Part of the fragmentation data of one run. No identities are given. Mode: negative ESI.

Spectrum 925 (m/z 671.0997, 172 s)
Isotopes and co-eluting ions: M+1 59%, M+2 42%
491.000: 1.000

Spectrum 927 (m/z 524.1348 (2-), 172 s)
51.300: 0.089,
54.003: 0.092,
58.846: 0.098,
59.012: 0.587,
61.987: 0.641,
62.909: 0.097,
65.923: 0.098,
68.679: 0.099,
72.661: 0.097,
89.041: 1.000,
91.038: 0.191,
98.670: 0.108,
151.768: 0.115,
176.763: 0.109,
285.994: 0.141,
338.948: 0.108,
341.984: 0.138,
342.982: 0.464,
343.984: 0.746,
372.067: 0.241,
373.063: 0.342,
374.066: 0.682,
401.966: 0.146,
417.001: 0.147,
418.000: 0.169,
434.030: 0.484,
464.119: 0.172

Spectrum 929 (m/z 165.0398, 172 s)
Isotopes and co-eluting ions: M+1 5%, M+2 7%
74.989: 0.069,
91.021: 0.043,
93.000: 0.049,
149.008: 1.000,
165.040: 0.163

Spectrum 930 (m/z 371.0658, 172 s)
89.041: 1.000,
149.009: 0.050,
223.028: 0.105,
281.016: 0.148,
339.004: 0.087,
371.066: 0.172

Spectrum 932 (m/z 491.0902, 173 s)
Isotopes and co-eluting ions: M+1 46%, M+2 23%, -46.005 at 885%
112.866: 0.248,
136.105: 0.273,
216.755: 0.292,
268.944: 0.376,
306.037: 0.369,
342.962: 0.386,
358.993: 0.572,
377.006: 0.352,
449.041: 1.000,
491.093: 0.523

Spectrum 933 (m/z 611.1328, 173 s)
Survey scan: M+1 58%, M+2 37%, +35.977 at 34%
50.071: 0.051,
89.041: 0.297,
114.849: 0.067,
248.781: 0.068,
282.996: 0.152,
340.983: 0.799,
398.971: 0.102,
415.001: 0.189,
431.030: 0.355,
489.315: 0.073,
521.084: 1.000

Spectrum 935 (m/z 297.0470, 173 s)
149.008: 0.711,
223.028: 0.039,
264.984: 0.430,
281.016: 0.311,
282.994: 0.059,
297.047: 1.000

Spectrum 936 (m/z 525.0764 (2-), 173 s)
59.012: 0.701,
61.987: 0.497,
63.024: 0.170,
64.898: 0.145,
78.357: 0.152,
79.940: 0.136,
89.041: 0.630,
91.038: 0.154,
111.493: 0.160,
126.331: 0.161,
165.262: 0.162,
181.840: 0.153,
228.849: 0.172,
342.983: 0.534,
344.980: 0.222,
373.066: 0.198,
374.064: 0.172,
375.063: 0.603,
525.080: 1.000,
537.480: 0.194

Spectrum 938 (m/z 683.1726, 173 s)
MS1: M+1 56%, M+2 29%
51.057: 0.101,
64.960: 0.133,
89.041: 1.000,
114.937: 0.127,
148.932: 0.140,
340.983: 0.322,
593.125: 0.900,
675.035: 0.166

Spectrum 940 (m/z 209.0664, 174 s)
149.008: 1.000,
167.020: 0.081

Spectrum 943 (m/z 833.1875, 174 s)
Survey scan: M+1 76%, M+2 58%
69.043: 0.213,
85.122: 0.208,
89.041: 0.616,
176.853: 0.248,
352.827: 0.281,
401.734: 0.227,
491.001: 1.000,
605.762: 0.264,
653.086: 0.557

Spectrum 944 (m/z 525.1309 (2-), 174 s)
51.884: 0.115,
52.576: 0.099,
59.012: 0.586,
61.987: 0.760,
63.026: 0.117,
89.042: 1.000,
91.038: 0.272,
92.157: 0.386,
130.025: 0.138,
197.753: 0.138,
208.937: 0.125,
218.585: 0.120,
224.907: 0.123,
227.335: 0.125,
283.013: 0.182,
294.773: 0.142,
301.026: 0.141,
342.981: 0.391,
344.978: 0.495,
359.303: 0.160,
373.063: 0.355,
374.066: 0.347,
375.064: 0.630,
398.015: 0.167,
402.967: 0.146,
418.996: 0.170,
435.028: 0.316

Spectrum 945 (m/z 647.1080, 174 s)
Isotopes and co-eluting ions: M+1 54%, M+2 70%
94.926: 0.297,
118.131: 0.263,
215.048: 0.297,
340.985: 0.455,
521.084: 1.000

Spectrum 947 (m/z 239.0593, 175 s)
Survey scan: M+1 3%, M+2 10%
91.021: 0.103,
223.028: 1.000

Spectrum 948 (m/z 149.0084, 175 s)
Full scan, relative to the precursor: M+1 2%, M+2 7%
59.966: 0.005,
74.989: 0.077,
93.000: 0.056,
149.008: 1.000

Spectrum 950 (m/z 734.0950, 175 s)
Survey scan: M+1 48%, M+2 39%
61.987: 1.000,
98.017: 0.124,
103.996: 0.114,
158.050: 0.154,
397.662: 0.153,
486.974: 0.128

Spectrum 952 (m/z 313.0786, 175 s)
74.989: 0.155,
91.021: 1.000,
93.000: 0.099

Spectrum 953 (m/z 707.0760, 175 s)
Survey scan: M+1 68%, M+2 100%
107.137: 0.378,
184.186: 0.420,
248.847: 0.387,
294.906: 0.392,
424.431: 0.387,
491.000: 1.000,
517.592: 0.511

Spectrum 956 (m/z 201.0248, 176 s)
59.012: 1.000,
157.035: 0.060,
159.014: 0.061,
201.025: 0.124

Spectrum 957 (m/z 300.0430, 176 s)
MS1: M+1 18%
75.960: 0.204,
149.008: 0.276,
150.010: 0.273,
151.005: 0.293,
267.985: 0.449,
283.992: 1.000,
300.046: 0.772

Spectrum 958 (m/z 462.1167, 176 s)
89.041: 0.802,
90.041: 0.087,
90.045: 0.058,
281.017: 0.138,
282.017: 0.178,
283.996: 0.066,
339.004: 0.050,
340.004: 0.184,
356.035: 0.049,
371.066: 0.209,
372.067: 1.000,
446.087: 0.134

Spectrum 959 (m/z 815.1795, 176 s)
81.108: 0.142,
89.042: 0.882,
121.128: 0.149,
189.195: 0.169,
457.096: 0.174,
483.137: 0.172,
491.001: 1.000

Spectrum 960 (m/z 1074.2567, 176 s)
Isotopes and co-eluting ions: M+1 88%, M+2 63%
340.983: 0.436,
431.033: 0.208,
521.081: 1.000,
522.087: 0.703,
583.176: 0.165,
583.518: 0.183,
969.226: 0.186

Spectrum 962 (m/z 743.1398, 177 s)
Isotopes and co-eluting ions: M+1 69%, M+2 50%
89.041: 0.783,
223.025: 0.086,
491.000: 1.000,
563.037: 0.138,
653.089: 0.320

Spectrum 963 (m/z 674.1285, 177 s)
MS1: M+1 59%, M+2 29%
61.987: 1.000,
224.196: 0.048,
247.723: 0.040,
491.003: 0.052,
491.999: 0.088,
492.997: 0.192,
493.998: 0.377,
519.738: 0.041,
627.453: 0.043

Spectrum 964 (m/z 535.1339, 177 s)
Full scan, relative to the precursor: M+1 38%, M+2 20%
59.995: 0.127,
73.925: 0.158,
89.041: 1.000,
93.030: 0.146,
355.035: 0.436,
445.085: 0.918

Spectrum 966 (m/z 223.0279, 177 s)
74.989: 0.052,
93.000: 0.027,
149.008: 0.040,
206.996: 0.024,
223.028: 1.000

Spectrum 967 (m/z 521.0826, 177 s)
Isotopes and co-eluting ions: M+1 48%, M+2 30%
59.012: 0.164,
89.041: 0.553,
266.963: 0.049,
281.015: 0.118,
282.995: 0.207,
299.027: 0.110,
340.983: 1.000,
342.963: 0.120,
371.066: 0.422,
398.971: 0.153,
415.001: 0.273,
431.033: 0.520,
449.046: 0.048,
461.114: 0.056,
521.083: 0.711

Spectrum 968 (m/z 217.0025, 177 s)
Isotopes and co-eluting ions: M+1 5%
59.012: 1.000,
174.992: 0.407,
217.003: 0.137

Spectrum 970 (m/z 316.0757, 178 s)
74.989: 0.144,
91.021: 1.000,
92.020: 0.238,
92.025: 0.067,
93.000: 0.141,
93.018: 0.369,
93.023: 0.054,
93.999: 0.053,
94.021: 0.081,
94.997: 0.053,
169.920: 0.051,
180.810: 0.051

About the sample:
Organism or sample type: Homo sapiens
MS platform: Thermo Scientific Q Exactive Orbitrap
Preparation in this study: 40 µL CSF extracted with cold MeOH:MeCN:H2O (5:3:2), shaken, centrifuged; supernatant analysed by UHPLC-MS on Q Exactive or Exploris 120, positive and negative modes, metabolomics, lipidomics and oxylipin panels.
Time: 12 months after transplantation
Clinical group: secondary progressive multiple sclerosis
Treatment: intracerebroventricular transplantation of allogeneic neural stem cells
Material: cerebrospinal fluid
Method: lipidomics negative mode
Title: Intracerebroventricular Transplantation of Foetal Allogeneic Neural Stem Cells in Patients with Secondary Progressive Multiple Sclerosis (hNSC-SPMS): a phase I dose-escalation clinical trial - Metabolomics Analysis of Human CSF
